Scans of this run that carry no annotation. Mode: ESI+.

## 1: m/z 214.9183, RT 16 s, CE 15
118.9227, 100%
185.1504, 75%
153.0753, 44%
118.9195, 41%
136.9305, 41%
137.9823, 41%
134.9410, 35%
132.9018, 31%
134.8997, 30%
140.9611, 30%

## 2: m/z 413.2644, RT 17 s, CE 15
310.8097, 100%
343.2954, 72%
267.8451, 69%
267.8383, 69%
304.7582, 68%
413.2612, 54%
267.8639, 47%
249.1911, 46%
264.7957, 46%
279.3014, 46%

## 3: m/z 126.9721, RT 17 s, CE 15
114.0296, 100%

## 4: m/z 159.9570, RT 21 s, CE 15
117.0683, 100%
103.0070, 41%
118.0399, 33%

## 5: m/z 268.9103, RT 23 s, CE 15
210.8795, 100%
198.9333, 67%
210.9406, 66%
182.9319, 64%
132.9048, 59%
169.0438, 59%
193.8730, 52%
150.9170, 50%
167.9225, 37%
149.9060, 35%

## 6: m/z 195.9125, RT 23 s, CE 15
118.9190, 100%
120.9549, 87%
140.9569, 63%
156.8925, 49%
118.9231, 47%
136.9328, 42%
115.9678, 40%
151.0330, 34%
156.9583, 34%
120.9516, 27%

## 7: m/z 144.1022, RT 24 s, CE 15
144.1052, 100%
100.9433, 25%

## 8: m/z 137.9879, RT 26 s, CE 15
120.8385, 100%
121.9669, 100%
104.9775, 75%
107.0640, 75%
135.8292, 70%

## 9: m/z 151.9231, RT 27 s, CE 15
122.5034, 100%

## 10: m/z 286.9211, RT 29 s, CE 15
209.8736, 100%
227.8858, 42%
247.9246, 22%
192.8707, 15%
245.8951, 14%
229.8721, 14%
227.8789, 11%
212.8701, 10%
250.9025, 10%
258.1344, 9%

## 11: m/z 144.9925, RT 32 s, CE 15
114.2595, 100%

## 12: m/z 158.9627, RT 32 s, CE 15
112.9236, 100%
130.1015, 88%
104.0079, 79%
131.0601, 75%
141.9332, 71%
134.0703, 67%
114.9570, 62%
124.9375, 62%

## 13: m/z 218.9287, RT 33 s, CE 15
118.9215, 100%
163.9361, 84%
159.0929, 56%
157.8962, 52%
158.9496, 44%
132.9030, 43%
174.8931, 43%
112.8913, 40%
117.0198, 38%
177.9054, 38%

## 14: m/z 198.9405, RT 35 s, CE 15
171.9631, 100%
147.1133, 48%
182.1288, 42%
159.1356, 36%

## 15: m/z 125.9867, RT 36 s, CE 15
109.0753, 100%

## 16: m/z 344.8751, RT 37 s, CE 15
241.8877, 100%
186.9111, 43%
212.8399, 35%
202.8874, 20%
186.9169, 14%
112.9597, 11%
214.0573, 11%
164.9231, 10%
265.3152, 7%
203.0517, 6%

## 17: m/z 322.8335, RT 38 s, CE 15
202.8840, 100%
180.9015, 94%
186.9147, 83%
206.1949, 75%
196.8781, 48%
279.1968, 44%
217.2659, 42%
164.9290, 41%
113.8499, 40%
132.9749, 37%

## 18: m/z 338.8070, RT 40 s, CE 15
182.0787, 100%
189.0795, 87%
202.8859, 70%
196.8806, 50%
320.8051, 45%
324.8141, 43%
110.0710, 42%
189.0034, 41%
176.0365, 39%
174.0539, 36%

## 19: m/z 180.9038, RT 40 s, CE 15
169.0779, 100%
110.9443, 92%
164.0729, 77%
159.5706, 58%

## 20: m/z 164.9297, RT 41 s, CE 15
122.0919, 100%

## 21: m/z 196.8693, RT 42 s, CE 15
110.0728, 100%
136.9325, 18%
111.0704, 10%
164.0732, 9%
156.0749, 8%

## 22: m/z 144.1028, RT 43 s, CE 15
144.1024, 100%
102.0560, 1%

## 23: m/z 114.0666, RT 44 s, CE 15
114.0660, 100%

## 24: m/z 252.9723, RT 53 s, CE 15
192.0505, 100%
108.0577, 89%
119.0363, 85%
162.0771, 59%
162.0935, 57%
135.0656, 55%
160.0605, 51%
144.1005, 50%
120.0128, 49%
180.0624, 48%

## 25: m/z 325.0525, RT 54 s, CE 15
152.0721, 100%
136.9309, 85%
206.9826, 78%
214.9891, 78%
150.0536, 76%
101.9875, 59%
120.0152, 53%
124.9923, 49%
131.9913, 48%
227.0706, 46%

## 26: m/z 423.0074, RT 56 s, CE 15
124.9906, 100%
122.9751, 23%
150.9688, 22%
140.9880, 18%
313.2442, 17%
150.9724, 17%
126.9697, 13%
168.9814, 13%
190.0514, 12%
206.9962, 11%

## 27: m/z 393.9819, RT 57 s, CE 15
111.9608, 100%
277.0919, 62%
177.9993, 53%
180.0804, 46%
131.9502, 41%
215.0128, 39%
223.9929, 38%
155.9482, 35%
129.9739, 33%
152.0045, 33%

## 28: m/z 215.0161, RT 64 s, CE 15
203.0254, 100%
123.0424, 61%
203.0214, 45%
108.0460, 44%
138.0559, 42%
137.0787, 36%
118.9236, 35%
168.9802, 34%
157.0554, 31%
181.0731, 30%

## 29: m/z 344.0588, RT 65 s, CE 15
118.9219, 100%
109.0666, 67%
164.9873, 59%
152.9112, 58%
344.0565, 53%
263.9428, 44%
172.0775, 41%
304.0387, 41%
311.1674, 40%
152.1000, 39%

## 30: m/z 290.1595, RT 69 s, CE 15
109.0752, 100%
130.0624, 71%
190.0465, 68%
230.1122, 63%
273.0927, 63%
170.9954, 56%
201.0026, 55%
210.0173, 53%
215.0903, 50%
132.0057, 47%

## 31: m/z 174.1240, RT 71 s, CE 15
174.1276, 100%
174.1213, 58%
127.1281, 49%
168.1667, 43%
116.9316, 40%
160.1138, 33%
171.0293, 31%
158.0971, 29%
104.0516, 28%
132.0489, 27%

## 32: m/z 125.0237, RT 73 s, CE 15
124.0761, 100%
125.0249, 87%

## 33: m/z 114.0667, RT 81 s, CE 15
114.0664, 100%
114.1251, 75%

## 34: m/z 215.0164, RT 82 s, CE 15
136.9319, 100%
118.9187, 22%
167.9200, 18%
150.1152, 17%
135.0486, 15%
136.9192, 15%
201.0639, 15%
135.0317, 14%
186.0803, 12%
128.8961, 12%

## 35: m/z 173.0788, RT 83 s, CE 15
130.0653, 100%
117.0674, 67%
125.0714, 52%
104.0466, 49%
139.0394, 47%
144.0413, 36%
115.0563, 27%
148.1925, 27%
128.1454, 23%
128.0157, 22%

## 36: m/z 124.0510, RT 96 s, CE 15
110.0205, 100%

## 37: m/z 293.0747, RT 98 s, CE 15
161.0726, 100%
180.9836, 75%
163.9985, 68%
130.0534, 62%
231.1294, 58%
190.8524, 56%
198.1269, 47%
151.0755, 46%
189.1128, 46%
161.0326, 44%

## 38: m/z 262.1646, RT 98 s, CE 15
262.1645, 100%
144.1012, 45%
145.0498, 14%
154.0647, 9%
133.9819, 9%
200.1142, 8%
219.1482, 8%
135.0028, 8%
197.9825, 8%
204.1231, 8%

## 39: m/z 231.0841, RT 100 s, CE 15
231.0847, 100%
146.0955, 16%
144.0833, 11%
188.1053, 10%
131.0489, 9%
155.0743, 8%
124.9933, 7%
148.0242, 7%
151.9986, 7%
117.0569, 7%

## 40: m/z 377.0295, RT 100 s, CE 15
207.9924, 100%
164.0019, 56%
106.9801, 29%
212.8736, 27%
293.2059, 27%
214.0082, 27%
156.0821, 27%
163.0183, 27%
284.0333, 27%
176.9864, 26%

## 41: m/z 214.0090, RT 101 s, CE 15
123.0904, 100%
163.1014, 87%
151.0490, 74%
109.0517, 72%
134.0040, 72%
120.0090, 70%
183.0675, 68%
139.0871, 65%
147.0464, 65%
171.0946, 65%

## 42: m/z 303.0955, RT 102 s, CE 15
113.0601, 100%
144.1008, 47%
178.1016, 42%
197.0815, 42%
165.0258, 34%
209.8708, 26%
220.9793, 25%
220.9720, 25%
171.0387, 25%
205.0001, 25%

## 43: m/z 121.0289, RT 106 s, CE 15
103.0553, 100%
104.0585, 18%
119.0738, 10%

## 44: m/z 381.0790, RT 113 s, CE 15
252.0731, 100%
206.0821, 91%
188.1073, 78%
188.0734, 70%
160.9923, 69%
209.0832, 69%
192.0287, 60%
192.0341, 60%
190.0171, 58%
204.0853, 56%

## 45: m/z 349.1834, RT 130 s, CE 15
349.1789, 100%
349.1866, 53%
131.0846, 41%
148.9702, 30%
143.0641, 30%
129.0194, 28%
121.0293, 28%
133.1002, 26%
160.1844, 24%
146.0632, 23%

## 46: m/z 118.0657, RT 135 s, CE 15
118.0652, 100%
118.2666, 4%

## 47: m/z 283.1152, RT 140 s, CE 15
283.1142, 100%
220.0977, 11%
137.0583, 5%
268.1794, 5%
195.9745, 5%
200.0885, 5%
169.2171, 5%
118.0675, 5%
187.0871, 4%
117.0563, 4%

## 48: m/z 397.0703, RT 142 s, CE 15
379.1020, 100%
217.0726, 90%
205.1342, 84%
206.0773, 77%
223.1303, 66%
109.1039, 60%
383.9994, 57%
174.9926, 55%
156.9928, 55%
205.0574, 54%

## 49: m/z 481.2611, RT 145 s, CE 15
481.2611, 100%

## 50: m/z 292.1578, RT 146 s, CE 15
292.1559, 100%
103.0588, 92%
147.0467, 36%
131.0508, 35%
174.0252, 28%
235.0803, 28%
203.0681, 28%
119.0491, 26%
132.0535, 25%
199.0756, 24%

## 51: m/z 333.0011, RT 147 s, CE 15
130.0658, 100%
131.0699, 12%
144.1005, 9%
125.0959, 9%
158.0630, 8%
104.0561, 7%
220.0268, 7%
132.0446, 6%
170.0632, 6%
176.0424, 5%

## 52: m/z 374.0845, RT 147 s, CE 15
374.0833, 100%
198.0535, 55%
130.0646, 46%
188.0033, 46%
183.0064, 39%
333.1545, 36%
185.0263, 33%
145.9310, 32%
253.0768, 26%
122.0613, 24%

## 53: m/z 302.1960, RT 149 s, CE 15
302.1921, 100%
302.1988, 66%
149.0674, 61%
130.0655, 54%
160.0768, 49%
124.0797, 39%
209.8757, 37%
117.0599, 36%
152.0063, 31%
258.0535, 31%

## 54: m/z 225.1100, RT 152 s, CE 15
201.8024, 100%
156.1996, 92%
225.1108, 74%
103.0157, 72%
137.1079, 71%
129.0694, 66%
180.1066, 66%
156.9924, 65%
161.0894, 65%
106.1183, 63%

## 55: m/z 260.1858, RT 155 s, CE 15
165.9923, 100%
223.1310, 94%
176.0731, 87%
146.0601, 82%
243.1402, 73%
163.0426, 69%
145.0991, 68%
133.0636, 66%
144.0807, 65%
105.0689, 63%

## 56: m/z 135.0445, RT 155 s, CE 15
108.0958, 100%
135.0419, 82%

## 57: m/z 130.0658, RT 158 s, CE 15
102.0354, 100%
118.0730, 74%
116.0610, 71%
105.0689, 66%
130.0675, 51%

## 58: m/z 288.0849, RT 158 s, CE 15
217.9914, 100%
168.0790, 93%
131.0183, 84%
135.0194, 79%
145.0628, 63%
170.0549, 60%
190.0757, 59%
184.0747, 55%
109.0414, 53%
124.9945, 49%

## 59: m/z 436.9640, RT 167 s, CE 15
261.1083, 100%
263.0892, 73%
166.0529, 64%
243.0876, 55%
264.1580, 52%
291.0213, 49%
295.1777, 47%
125.0593, 46%
173.0621, 42%
154.9418, 39%

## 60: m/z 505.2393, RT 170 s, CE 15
505.2350, 100%
505.2453, 45%
185.0429, 23%
163.0098, 14%
161.0585, 12%
404.1258, 10%
221.0143, 10%
257.0696, 10%
321.0338, 10%
271.7076, 10%

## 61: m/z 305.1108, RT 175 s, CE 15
187.0068, 100%
163.0081, 61%
147.9842, 51%
205.0205, 48%
180.0725, 48%
148.9903, 36%
158.0276, 34%
191.0212, 26%
184.9921, 26%
132.9976, 25%

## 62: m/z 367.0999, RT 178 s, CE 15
187.0068, 100%
171.8601, 50%
100.0768, 48%
145.0273, 48%
244.0239, 43%
152.1034, 40%
157.0665, 39%
327.0793, 38%
184.0002, 36%
180.0052, 35%

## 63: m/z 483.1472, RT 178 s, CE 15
221.0116, 100%
309.1113, 92%
307.1138, 81%
307.1224, 56%
307.1640, 48%
276.0844, 47%
309.1031, 40%
165.0518, 34%
335.0579, 33%
292.9631, 32%

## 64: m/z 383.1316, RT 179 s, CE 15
299.6988, 100%
123.0790, 73%
259.1010, 67%
136.0404, 62%
130.9802, 61%
184.0332, 60%
365.1113, 60%
129.0707, 58%
205.0177, 56%
337.1155, 56%

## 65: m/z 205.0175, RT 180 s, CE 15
120.0803, 100%
123.0832, 46%
163.0038, 46%
132.0467, 38%
161.1006, 35%
160.0761, 35%
133.0784, 33%
130.9104, 28%
191.0401, 27%
161.0953, 27%

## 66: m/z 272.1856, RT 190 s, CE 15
140.9164, 100%
126.0680, 96%
152.9948, 66%
156.9967, 62%
121.0753, 57%
152.0684, 56%
226.9103, 56%
231.0714, 56%
150.9120, 51%
173.9753, 51%

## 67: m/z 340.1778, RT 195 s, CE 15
151.0440, 100%
201.0588, 83%
103.0549, 80%
131.0747, 70%
188.9446, 66%
268.7449, 66%
109.9797, 59%
323.7585, 59%
340.1817, 55%
112.0140, 48%

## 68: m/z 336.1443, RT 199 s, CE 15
125.0235, 100%
175.0396, 42%
193.0503, 31%
120.0803, 10%
135.0674, 9%
115.0094, 7%
161.0202, 7%
147.0465, 7%
279.8606, 6%
222.0239, 6%

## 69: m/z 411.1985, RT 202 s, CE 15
235.1666, 100%
121.1010, 27%
411.1945, 19%
411.2029, 16%
339.0242, 11%
307.2280, 11%
403.2917, 11%
156.9642, 10%
236.1678, 10%
107.0846, 10%

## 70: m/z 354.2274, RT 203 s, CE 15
233.0496, 100%
354.2296, 99%
288.9552, 77%
249.9473, 73%
163.1076, 71%
315.1056, 66%
216.0984, 61%
193.0544, 57%
207.0608, 57%
222.9244, 54%

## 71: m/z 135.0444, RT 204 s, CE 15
118.0672, 100%

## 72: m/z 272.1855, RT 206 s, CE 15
155.0898, 100%
232.9584, 94%
111.0821, 91%
132.9048, 89%
154.0800, 80%
111.0782, 79%
183.0802, 78%
239.0443, 74%
143.0744, 72%
128.0630, 70%

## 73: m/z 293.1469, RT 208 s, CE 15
137.0611, 100%
254.0771, 46%
168.0700, 44%
131.9872, 37%
165.0749, 36%
145.0986, 35%
137.9881, 34%
278.1097, 32%
129.0723, 26%
164.0147, 25%

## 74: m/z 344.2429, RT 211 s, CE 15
344.2379, 100%
119.0831, 37%
269.1833, 35%
161.0009, 35%
170.0573, 34%
240.0482, 34%
115.0572, 32%
170.0623, 31%
123.1159, 26%
209.0980, 26%

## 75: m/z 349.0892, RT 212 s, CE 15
210.0182, 100%
204.8357, 90%
202.0072, 71%
175.0466, 70%
286.0926, 65%
302.0550, 63%
262.1357, 60%
170.0625, 60%
193.9336, 59%
202.0219, 59%

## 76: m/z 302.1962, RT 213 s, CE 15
180.1050, 100%
174.0252, 62%
141.0699, 58%
171.0615, 58%
263.0193, 55%
173.1061, 49%
159.1196, 48%
227.8860, 45%
274.9565, 45%
249.0233, 42%

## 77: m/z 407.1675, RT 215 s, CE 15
231.0959, 100%
126.9704, 95%
326.9130, 93%
363.0823, 82%
173.1305, 80%
349.9612, 80%
105.0697, 77%
138.0154, 73%
266.1398, 73%
153.0544, 71%

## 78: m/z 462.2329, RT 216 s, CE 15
462.2339, 100%
335.3720, 87%
387.3881, 63%
401.1648, 55%
224.0639, 53%
227.1135, 51%
253.0887, 51%
289.0749, 51%
364.7580, 49%
205.2030, 46%

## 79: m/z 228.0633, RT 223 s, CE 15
159.9962, 100%
187.0101, 92%
191.9775, 37%
149.9040, 35%
175.1129, 34%
204.0849, 34%
157.9795, 33%
132.9060, 32%
188.0643, 32%
216.0692, 32%

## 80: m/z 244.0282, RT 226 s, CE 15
188.0034, 100%
160.0809, 73%
132.9035, 56%
118.0101, 54%
137.0285, 52%
115.0556, 49%
128.9442, 45%
131.9673, 43%
209.8754, 43%
218.0204, 43%

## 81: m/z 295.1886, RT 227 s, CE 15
295.1877, 100%
147.0506, 88%
147.9100, 88%
177.0245, 79%
110.9788, 78%
129.0748, 78%
193.0868, 71%
160.9891, 64%
193.0958, 62%
120.0464, 55%

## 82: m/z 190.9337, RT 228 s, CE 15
110.9486, 100%
151.0083, 94%
151.0465, 84%
117.0718, 75%
152.9860, 59%
113.9711, 53%
150.9170, 51%
120.0488, 45%
135.0470, 40%
169.0267, 40%

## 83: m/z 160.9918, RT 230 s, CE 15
101.0050, 100%
124.1518, 92%
136.8666, 89%
144.0564, 86%
103.8687, 81%
138.1018, 81%
117.0695, 75%
131.0461, 64%
153.0919, 64%
155.9742, 64%

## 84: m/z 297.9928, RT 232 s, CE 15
154.9362, 100%
243.1264, 89%
181.0630, 75%
228.0897, 62%
178.0262, 54%
228.1359, 52%
273.1231, 49%
169.1011, 48%
131.0880, 46%
255.1164, 43%

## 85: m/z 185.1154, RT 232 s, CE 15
122.0235, 100%
128.0639, 74%
103.9979, 71%
146.9855, 64%
136.0220, 61%
138.0911, 61%
144.0811, 61%
145.0645, 55%
124.9629, 52%

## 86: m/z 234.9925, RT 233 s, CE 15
105.0335, 100%
133.9131, 79%
150.9145, 60%
133.1035, 58%
167.9160, 51%
177.0879, 50%
138.9662, 49%
122.0615, 49%
132.9069, 41%
190.0631, 41%

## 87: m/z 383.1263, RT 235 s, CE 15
220.0743, 100%
383.1287, 100%
147.9967, 89%
206.0356, 89%
195.0798, 83%
258.0998, 76%
247.9864, 68%
226.0511, 67%
126.0199, 62%
152.0553, 62%

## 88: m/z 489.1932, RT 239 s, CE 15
313.1601, 100%
489.1863, 35%
313.1660, 28%
271.9992, 14%
315.1689, 13%
309.0862, 12%
343.8067, 12%
195.0417, 11%
152.9875, 10%
317.0670, 10%

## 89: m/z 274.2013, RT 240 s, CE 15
174.0318, 100%
132.9034, 87%
168.9270, 62%
103.0536, 59%
171.0799, 53%
190.0859, 53%
136.9304, 52%
274.2013, 50%
161.1007, 49%
168.1385, 46%

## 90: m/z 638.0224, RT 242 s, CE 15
613.8691, 100%
285.1550, 77%
145.0620, 70%
543.3283, 69%
570.3596, 62%
214.0843, 45%
394.2219, 42%
613.8846, 41%
331.1624, 41%
629.3177, 37%

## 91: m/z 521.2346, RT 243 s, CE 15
521.2338, 100%
345.2038, 59%
199.0216, 28%
346.2072, 28%
311.2028, 18%
349.0911, 17%
334.0739, 15%
387.7908, 15%
331.3277, 13%
181.0088, 12%

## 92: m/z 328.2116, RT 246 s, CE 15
209.8735, 100%
227.8827, 22%
210.8755, 20%
328.2127, 14%
140.0011, 11%
249.8340, 11%
217.8398, 11%
199.9991, 10%
152.0064, 9%
245.8966, 9%

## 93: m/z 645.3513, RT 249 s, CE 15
280.0419, 100%
175.0377, 83%
419.0567, 83%
356.1347, 79%
391.1352, 79%
223.1296, 74%
481.0395, 71%
621.6415, 71%
278.1725, 56%
299.1169, 56%

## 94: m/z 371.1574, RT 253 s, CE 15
371.1597, 100%
128.0025, 92%
195.1381, 82%
194.1224, 80%
216.0393, 53%
213.0823, 48%
193.1221, 47%
136.9940, 47%
154.0193, 46%
217.0336, 46%

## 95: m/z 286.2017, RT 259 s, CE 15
261.0147, 100%
243.0672, 92%
243.1393, 91%
227.1252, 89%
209.8788, 82%
145.1037, 81%
211.8672, 78%
156.0942, 73%
105.0712, 70%
144.1028, 69%

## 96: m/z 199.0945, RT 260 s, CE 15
114.9229, 100%
117.9337, 97%
171.1073, 97%
188.0385, 87%
161.0951, 80%
144.0591, 77%
124.0852, 73%
131.0489, 73%
138.9641, 70%
182.9747, 67%

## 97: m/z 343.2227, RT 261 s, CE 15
207.0725, 100%
151.0111, 84%
227.1431, 59%
255.0599, 57%
255.0518, 49%
167.9231, 49%
128.0651, 40%
143.0849, 39%
267.1741, 38%
275.9646, 38%

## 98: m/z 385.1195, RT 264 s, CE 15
107.0865, 100%
175.1491, 80%
363.0388, 75%
212.1040, 61%
275.0988, 60%
172.1238, 59%
108.0560, 56%
216.1036, 56%
297.0965, 51%
337.8640, 49%

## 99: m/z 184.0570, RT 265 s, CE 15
127.0513, 100%
169.0150, 77%
159.0875, 72%
133.0648, 66%
115.8847, 57%
160.9350, 51%
167.0613, 47%
156.0862, 46%
139.0517, 45%
117.0648, 44%

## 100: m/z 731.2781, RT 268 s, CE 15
564.2925, 100%
690.3834, 85%
558.2394, 68%
675.1569, 58%
667.8840, 51%
164.9234, 48%
496.9618, 48%
662.7204, 44%
370.1568, 42%
430.8178, 42%

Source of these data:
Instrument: Waters SYNAPT G2-S
